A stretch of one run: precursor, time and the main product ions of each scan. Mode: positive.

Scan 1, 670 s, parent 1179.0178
575.4991 (29)
577.5172 (31)
597.4877 (57)
599.5018 (86)
601.5184 (76)
603.5319 (44)
857.7632 (21)
861.7291 (22)
879.7379 (481)
881.7548 (239)
905.7502 (23)
907.7828 (21)
1179.0176 (999)

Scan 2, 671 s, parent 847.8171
59.0627 (222)
184.0759 (42)
547.4701 (240)
548.4722 (538)
549.4883 (369)
550.4896 (650)
573.4614 (53)
573.4844 (302)
574.4907 (561)
575.4968 (361)
576.5055 (999)
601.5107 (95)
602.5233 (197)
662.6172 (574)
789.6095 (158)
789.6440 (65)
830.7120 (40)
830.7385 (95)
839.8295 (57)

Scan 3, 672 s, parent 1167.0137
339.2906 (10)
575.4997 (27)
577.5123 (11)
585.4891 (20)
587.4924 (26)
587.5091 (21)
589.5178 (17)
597.4922 (12)
599.4993 (32)
601.5162 (41)
603.5279 (32)
611.4995 (14)
613.5176 (38)
849.7312 (13)
854.8423 (47)
865.7341 (10)
867.7402 (239)
869.7581 (113)
879.7478 (11)
881.7573 (26)
886.7829 (18)
893.7595 (92)
895.7700 (65)
910.7768 (12)
926.8235 (15)
1059.8907 (11)
1103.8781 (10)
1115.8895 (11)
1131.9047 (21)
1131.9380 (12)
1150.0538 (17)
1167.0231 (999)

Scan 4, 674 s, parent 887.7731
590.5121 (24)
602.5107 (24)
714.6771 (48)
780.7589 (315)
780.7947 (36)
853.8395 (573)
887.7779 (999)

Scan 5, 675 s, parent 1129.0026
261.2205 (18)
547.4744 (18)
549.4859 (22)
573.4841 (141)
575.4991 (186)
577.5157 (98)
599.5016 (65)
601.5135 (73)
603.5323 (54)
829.7231 (91)
831.7321 (31)
837.7234 (24)
855.7383 (425)
857.7576 (41)
1111.9786 (38)
1129.0046 (999)

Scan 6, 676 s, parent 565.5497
57.0730 (15)
71.0863 (20)
116.9688 (37)
195.0365 (160)
239.2368 (14)
268.9454 (37)
310.9957 (42)
329.0049 (91)
371.0521 (318)
371.0822 (17)
373.4497 (23)
563.7812 (36)
565.5532 (999)

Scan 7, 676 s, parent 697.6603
59.0633 (515)
577.5261 (113)
599.4849 (46)
624.4180 (47)
697.6553 (999)

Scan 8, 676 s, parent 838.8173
537.5178 (110)
551.4974 (70)
565.5519 (999)
593.5806 (119)
821.7845 (96)
838.8203 (242)

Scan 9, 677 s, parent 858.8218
369.3496 (26)
370.3544 (26)
559.5408 (289)
561.5561 (531)
585.5585 (29)
587.5760 (69)
738.5797 (22)
798.5963 (56)
841.8000 (96)
858.8160 (999)

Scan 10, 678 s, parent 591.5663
71.0884 (42)
533.3507 (596)
591.5660 (999)

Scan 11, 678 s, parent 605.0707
217.0173 (999)
411.0466 (989)
605.0767 (223)

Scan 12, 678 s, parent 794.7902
521.4521 (77)
521.5255 (999)
523.4631 (125)
535.5423 (179)
549.4848 (132)
549.5571 (244)
549.5867 (46)
653.5526 (40)
777.7808 (44)
794.7933 (975)

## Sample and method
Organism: Mus musculus
Genotype: db/m control
Health: control
Method: positive ion mode
Material: Sciatic Nerve
Study: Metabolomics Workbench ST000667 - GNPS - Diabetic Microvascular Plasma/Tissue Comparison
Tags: Metabolomics Workbench, ST000667, MS analysis
